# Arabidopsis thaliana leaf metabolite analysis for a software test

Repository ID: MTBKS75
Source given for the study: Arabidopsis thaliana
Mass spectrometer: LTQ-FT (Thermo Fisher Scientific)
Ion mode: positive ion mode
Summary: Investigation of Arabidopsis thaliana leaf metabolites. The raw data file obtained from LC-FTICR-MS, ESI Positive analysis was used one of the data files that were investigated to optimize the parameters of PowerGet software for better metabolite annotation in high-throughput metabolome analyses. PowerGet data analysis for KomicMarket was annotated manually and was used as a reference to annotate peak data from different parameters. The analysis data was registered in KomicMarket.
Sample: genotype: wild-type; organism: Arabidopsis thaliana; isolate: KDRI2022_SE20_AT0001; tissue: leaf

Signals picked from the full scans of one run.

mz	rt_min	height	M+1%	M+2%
236.184	8.35	2.0e4	-	-
224.186	8.35	1.7e4	-	-
441.019	8.38	1.4e4	-	-
294.264	8.44	1.8e4	-	-
379.038	8.59	1.7e4	-	-
249.206	8.62	1.7e4	-	-
266.233	8.65	6.3e4	-	-
294.264	8.65	1.9e4	-	-
198.185	8.71	1.3e4	-	-
266.233	8.81	5.3e4	-	-
379.038	9.03	1.7e4	-	-
236.184	9.09	1.8e4	-	-
249.206	9.22	1.4e4	-	-
198.185	9.22	1.3e4	-	-
294.264	9.25	2.2e4	-	-
376.028	9.25	1.6e4	-	-
379.038	9.28	1.6e4	-	-
224.186	9.31	1.6e4	-	-
224.186	9.37	1.6e4	-	-
235.181	9.40	9.3e4	25	-
294.264	9.54	1.8e4	-	-
249.206	9.60	1.7e4	-	-
235.181	9.63	7.5e4	25	-
266.233	9.66	5.3e4	-	-
236.184	9.75	1.8e4	-	-
379.038	9.88	1.9e4	-	-
377.041	9.97	3.2e4	-	-
455.077	10.00	3.1e4	-	-
249.206	10.03	2.1e4	-	-
256.139	10.03	2.0e4	-	-
198.185	10.06	1.6e4	-	-
163.090	10.06	1.3e4	-	-
146.063	10.06	1.3e4	-	-
224.186	10.08	1.7e4	-	-
294.264	10.14	1.5e4	-	-
198.185	10.24	1.2e4	-	-
198.185	10.40	1.3e4	-	-
501.147	10.43	1.4e4	-	-
518.139	10.46	1.6e4	-	-
231.084	10.46	1.5e4	-	-
272.111	10.46	1.4e4	-	-
226.129	10.49	3.7e4	-	-
209.102	10.49	3.1e4	-	-
1118.723	10.53	1.5e4	-	-
198.185	10.56	1.4e4	-	-
266.233	10.62	4.8e4	-	-
294.264	10.62	1.3e4	-	-
249.206	10.65	1.5e4	-	-
236.184	10.75	2.1e4	-	-
224.186	10.75	1.8e4	-	-
379.038	10.81	1.9e4	-	-
380.032	10.84	3.7e4	-	-
198.185	10.84	1.5e4	-	-
294.264	10.98	1.3e4	-	-
235.181	11.10	7.3e4	-	-
198.185	11.10	1.5e4	-	-
249.206	11.14	1.4e4	-	-
224.186	11.18	1.7e4	-	-
235.181	11.24	7.1e4	-	-
379.038	11.55	1.7e4	-	-
469.354	11.55	1.3e4	-	-
294.264	11.58	1.4e4	-	-
266.233	11.62	5.6e4	15	-
236.184	11.62	1.8e4	-	-
224.186	11.65	1.8e4	-	-
249.206	11.71	1.6e4	-	-
294.264	11.71	1.3e4	-	-
236.184	11.78	1.9e4	-	-
377.041	11.81	2.6e4	-	-
173.128	11.81	1.6e4	-	-
198.185	11.84	1.2e4	-	-
173.128	11.90	3.7e4	-	-
379.038	11.90	2.0e4	-	-
132.102	11.93	1.3e4	-	-
236.184	11.96	1.5e4	-	-
224.186	12.05	1.7e4	-	-
182.081	12.08	3.9e4	-	-
268.104	12.13	3.8e4	-	-
249.206	12.19	2.5e4	-	-
263.142	12.25	2.0e4	-	-
173.128	12.31	5.4e4	-	-
132.102	12.34	1.8e4	-	-
380.300	12.34	1.5e4	-	-
270.155	12.36	1.3e4	-	-
380.032	12.39	3.3e4	-	-
266.233	12.48	4.7e4	-	-
379.038	12.48	1.7e4	-	-
377.041	12.54	2.8e4	-	-
198.185	12.57	1.4e4	-	-
275.110	12.60	6.4e4	-	-
270.155	12.60	4.8e4	-	-
236.184	12.60	2.4e4	-	-
379.038	12.60	2.1e4	-	-
253.128	12.63	2.2e4	-	-
266.233	12.75	5.8e4	-	-
342.141	12.78	4.7e4	-	-
198.185	12.80	1.2e4	-	-
282.155	12.83	5.7e4	15	-
469.353	12.83	1.3e4	-	-
254.161	12.89	3.0e4	-	-
380.032	12.92	3.8e4	-	-
377.041	12.92	2.2e4	-	-
235.181	12.95	8.8e4	-	-
235.178	12.95	1.5e4	-	-
249.206	13.01	1.4e4	-	-
377.041	13.11	2.2e4	-	-
224.186	13.11	1.8e4	-	-
236.184	13.15	1.9e4	-	-
270.155	13.21	2.4e4	-	-
469.353	13.25	1.3e4	-	-
235.181	13.28	8.7e4	-	-
294.264	13.28	1.4e4	-	-
198.185	13.32	1.5e4	-	-
253.128	13.32	1.2e4	-	-
226.071	13.41	4.1e4	-	-
236.184	13.41	2.0e4	-	-
270.155	13.47	6.7e4	-	-
478.192	13.47	3.4e4	27	-
275.110	13.47	2.4e4	-	-
253.128	13.47	2.2e4	-	-
811.417	13.47	1.4e4	-	-
270.150	13.47	1.4e4	-	-
282.155	13.47	1.2e4	-	-
267.098	13.50	5.8e4	-	-
266.233	13.53	6.1e4	-	-
226.067	13.53	1.9e4	-	-
275.110	13.59	2.8e4	-	-
294.264	13.59	1.3e4	-	-
337.160	13.59	1.3e4	-	-
377.041	13.65	2.2e4	-	-
198.185	13.65	1.3e4	-	-
224.186	13.68	2.0e4	-	-
235.181	13.72	8.7e4	28	-
267.098	13.78	3.7e4	-	-
294.264	13.78	1.7e4	-	-
226.071	13.82	7.4e4	-	-
337.160	13.82	2.2e4	-	-
210.076	13.85	1.8e4	-	-
198.185	13.88	1.2e4	-	-
266.233	13.94	5.9e4	-	-
379.039	13.94	1.8e4	-	-
342.116	13.94	1.5e4	-	-
380.236	14.03	1.3e4	-	-
312.129	14.05	5.1e4	-	-
236.184	14.05	2.4e4	-	-
342.116	14.05	2.1e4	-	-
314.181	14.11	2.1e4	-	-
198.185	14.11	1.2e4	-	-
235.181	14.14	8.6e4	-	-
337.160	14.17	3.6e4	-	-
249.206	14.17	1.5e4	-	-
207.113	14.22	6.9e4	-	-
191.121	14.22	4.1e4	-	-
311.140	14.28	3.3e4	-	-
319.136	14.28	2.2e4	-	-
146.063	14.28	2.1e4	-	-
380.236	14.28	1.8e4	-	-
166.084	14.28	1.8e4	-	-
166.086	14.30	2.3e4	-	-
311.136	14.30	2.2e4	-	-
460.176	14.30	1.6e4	-	-
198.185	14.30	1.6e4	-	-
460.181	14.33	4.5e4	-	-
317.084	14.33	2.1e4	-	-
224.186	14.33	2.1e4	-	-
312.129	14.36	3.5e4	-	-
384.115	14.36	2.4e4	-	-
163.088	14.41	1.8e4	-	-
191.121	14.43	7.2e4	-	-
146.063	14.43	4.0e4	-	-
163.089	14.43	3.2e4	-	-
308.146	14.43	2.5e4	-	-
521.094	14.43	1.3e4	-	-
1123.648	14.43	1.3e4	-	-
235.181	14.48	7.8e4	-	-
746.219	14.48	1.4e4	-	-
746.235	14.54	3.5e4	-	-
294.264	14.54	1.3e4	-	-
240.050	14.57	8.1e4	-	-
379.038	14.57	1.4e4	-	-
501.075	14.65	5.1e4	-	-
380.032	14.65	3.5e4	-	-
503.187	14.65	1.7e4	-	-
501.069	14.65	1.7e4	-	-
236.184	14.67	2.8e4	-	-
377.041	14.70	2.3e4	-	-
220.118	14.72	2.7e4	-	-
266.233	14.83	5.7e4	-	-
298.186	14.83	1.5e4	-	-
192.142	14.86	2.2e4	-	-
607.277	14.91	1.7e4	62	-
319.129	14.94	1.4e4	-	-
607.266	14.94	1.2e4	-	-
266.233	14.97	6.3e4	-	-
503.187	14.97	3.0e4	-	-
198.185	15.00	1.5e4	-	-
485.119	15.06	2.7e4	-	-
249.206	15.06	1.5e4	-	-
314.180	15.06	1.4e4	-	-
319.136	15.09	1.6e4	-	-
236.184	15.15	2.6e4	-	-
372.140	15.15	2.2e4	-	-
198.185	15.15	1.3e4	-	-
332.133	15.18	1.2e4	-	-
341.133	15.25	2.2e4	-	-
485.119	15.28	3.0e4	-	-
372.140	15.28	3.0e4	-	-
377.096	15.28	1.5e4	-	-
266.233	15.31	6.7e4	-	-
341.134	15.31	3.7e4	-	-
379.038	15.31	1.9e4	-	-
294.264	15.31	1.7e4	-	-
198.185	15.34	1.3e4	-	-
378.025	15.37	1.6e4	-	-
810.397	15.37	1.4e4	87	-
377.041	15.40	2.7e4	-	-
347.131	15.58	3.2e4	-	-
236.184	15.58	2.6e4	-	-
198.185	15.58	1.4e4	-	-
342.176	15.61	5.9e4	-	-
469.354	15.64	1.6e4	-	-
609.255	15.64	1.2e4	30	-
224.186	15.67	2.4e4	-	-
378.139	15.70	3.2e4	-	-
383.095	15.70	1.9e4	-	-
235.181	15.73	9.8e4	-	-
342.173	15.73	1.8e4	34	-
325.149	15.73	1.3e4	-	-
271.188	15.88	1.5e4	-	-
786.164	15.88	1.2e4	-	-
398.129	16.04	3.3e4	-	-
198.185	16.07	1.4e4	-	-
266.233	16.10	6.2e4	-	-
379.039	16.17	2.5e4	-	-
678.125	16.20	1.7e4	-	-
677.063	16.24	2.6e4	-	-
488.071	16.24	2.3e4	-	-
471.050	16.24	2.1e4	-	-
369.109	16.24	1.7e4	-	-
271.188	16.24	1.4e4	-	-
266.233	16.27	7.2e4	-	-
466.089	16.27	6.2e4	21	32
483.116	16.27	5.8e4	20	53
369.112	16.27	4.5e4	-	-
528.042	16.27	3.5e4	-	-
483.129	16.27	1.8e4	-	-
294.264	16.27	1.5e4	-	-
948.188	16.27	1.4e4	-	-
488.077	16.31	9.2e4	15	12
931.184	16.31	4.8e4	31	-
483.105	16.31	3.6e4	-	-
466.080	16.31	3.1e4	-	-
948.211	16.31	2.8e4	-	-
493.032	16.31	2.0e4	-	-
953.166	16.31	1.9e4	-	-
931.161	16.31	1.6e4	-	-
449.068	16.31	1.3e4	-	-
205.097	16.34	4.3e4	-	-
670.185	16.38	5.6e4	24	-
653.158	16.38	4.1e4	-	-
378.025	16.38	1.8e4	-	-
675.140	16.41	2.7e4	-	-
246.124	16.44	2.6e4	-	-
271.188	16.47	1.6e4	-	-
690.250	16.47	1.4e4	-	-
486.160	16.50	1.4e4	-	-
503.180	16.53	2.0e4	-	-
503.214	16.53	1.5e4	-	-
279.134	16.53	1.5e4	-	-
503.187	16.56	7.7e4	19	-
294.264	16.59	1.5e4	-	-
277.160	16.62	9.7e4	-	-
931.124	16.62	1.3e4	-	-
488.077	16.65	9.1e4	18	-
369.112	16.65	7.6e4	-	-
466.089	16.65	7.4e4	18	36
931.183	16.65	6.8e4	-	-
277.163	16.65	6.8e4	-	-
483.116	16.65	6.3e4	22	47
528.042	16.65	3.8e4	-	-
948.211	16.65	3.6e4	-	-
483.105	16.65	3.4e4	-	-
471.050	16.65	2.7e4	-	-
488.071	16.65	2.1e4	-	-
953.166	16.65	2.0e4	-	-
931.160	16.65	1.9e4	-	-
449.069	16.68	1.5e4	-	-
488.060	16.68	1.2e4	-	-
556.239	16.72	8.0e4	-	-
556.231	16.72	2.7e4	-	-
561.194	16.72	1.3e4	-	-
224.186	16.75	2.3e4	-	-
379.038	16.79	1.9e4	-	-
389.141	16.83	2.0e4	-	-
339.118	16.86	3.2e4	-	-
367.160	16.90	3.3e4	-	-
318.118	16.90	2.0e4	-	-
323.074	16.90	1.3e4	-	-
702.296	16.93	4.5e4	-	-
384.184	16.93	3.1e4	-	-
707.252	16.93	1.8e4	-	-
469.354	16.93	1.5e4	-	-
384.176	16.93	1.4e4	-	-
380.032	16.96	4.6e4	-	-
376.124	16.99	3.3e4	-	-
177.106	16.99	1.6e4	-	-
394.252	16.99	1.3e4	-	-
440.149	17.02	9.0e4	19	-
440.144	17.02	2.5e4	-	-
307.176	17.05	2.0e4	-	-
266.233	17.11	6.2e4	-	-
377.041	17.11	3.0e4	-	-
271.188	17.11	1.7e4	-	-
294.264	17.11	1.6e4	-	-
279.134	17.15	1.6e4	-	-
1343.350	17.21	2.4e4	-	-
1009.832	17.25	3.8e4	-	-
1010.168	17.25	2.9e4	-	-
505.203	17.25	2.8e4	-	-
757.218	17.28	3.3e4	50	-
469.354	17.28	1.7e4	-	-
249.206	17.28	1.6e4	-	-
294.264	17.37	2.0e4	-	-
198.185	17.37	1.6e4	-	-
266.233	17.41	4.9e4	-	-
310.147	17.41	1.6e4	-	-
277.164	17.50	4.0e4	-	-
810.415	17.53	4.9e4	-	-
277.160	17.56	6.7e4	-	-
224.186	17.56	2.3e4	-	-
236.184	17.62	3.2e4	-	-
294.264	17.65	1.4e4	-	-
838.384	17.68	6.1e4	-	-
838.365	17.68	2.0e4	-	-
399.122	17.72	1.0e5	-	-
266.233	17.72	7.1e4	-	-
991.205	17.72	4.2e4	-	-
377.041	17.72	2.4e4	-	-
558.052	17.75	4.7e4	26	-
700.267	17.79	3.1e4	35	-
705.237	17.79	2.9e4	-	-
224.186	17.79	2.3e4	-	-
898.372	17.83	2.9e4	60	-
379.039	17.83	2.3e4	-	-
294.264	17.83	2.0e4	-	-
266.232	17.90	7.1e4	-	-
198.185	17.90	1.5e4	-	-
479.079	17.94	4.7e4	-	-
996.160	17.94	3.5e4	-	-
374.145	17.94	2.8e4	-	-
501.054	17.94	2.4e4	-	-
558.044	17.94	1.7e4	-	-
991.205	17.98	8.6e4	-	-
501.061	17.98	7.8e4	24	-
558.052	17.98	5.1e4	-	-
513.125	17.98	4.8e4	-	-
974.179	17.98	3.7e4	-	-
399.118	17.98	3.4e4	-	-
556.231	17.98	3.1e4	-	-
518.080	17.98	3.1e4	-	-
224.186	17.98	2.4e4	-	-
991.181	17.98	2.2e4	-	-
965.265	18.05	2.0e4	-	-
249.206	18.05	1.7e4	-	-
956.352	18.11	9.4e4	47	-
487.176	18.11	7.5e4	15	-
470.160	18.11	6.1e4	-	-
492.141	18.11	3.0e4	-	-
956.328	18.14	3.3e4	-	-
487.201	18.14	3.0e4	-	-
427.121	18.14	2.1e4	-	-
686.229	18.22	4.3e4	-	-
702.297	18.22	2.5e4	-	-
741.224	18.25	4.1e4	-	-
379.039	18.25	2.2e4	-	-
294.264	18.25	1.7e4	-	-
575.174	18.25	1.4e4	-	-
409.111	18.28	3.7e4	-	-
377.042	18.28	2.7e4	-	-
470.187	18.28	2.6e4	-	-
409.106	18.28	1.2e4	-	-
1343.351	18.31	4.5e4	70	-
404.151	18.31	4.0e4	-	-
790.349	18.31	2.3e4	-	-
654.297	18.31	1.5e4	-	-
409.183	18.34	7.2e4	-	-
570.218	18.34	3.6e4	40	-
810.916	18.37	3.7e4	-	-
469.353	18.40	2.1e4	-	-
271.188	18.43	1.7e4	-	-
398.202	18.47	2.1e4	-	-
517.203	18.53	7.7e4	-	-
266.233	18.57	7.8e4	-	-
517.196	18.57	2.0e4	-	-
795.305	18.57	1.9e4	-	-
387.191	18.60	7.0e4	-	-
790.406	18.60	6.7e4	-	-
409.179	18.60	6.5e4	14	-
380.032	18.60	5.1e4	-	-
236.184	18.60	3.8e4	-	-
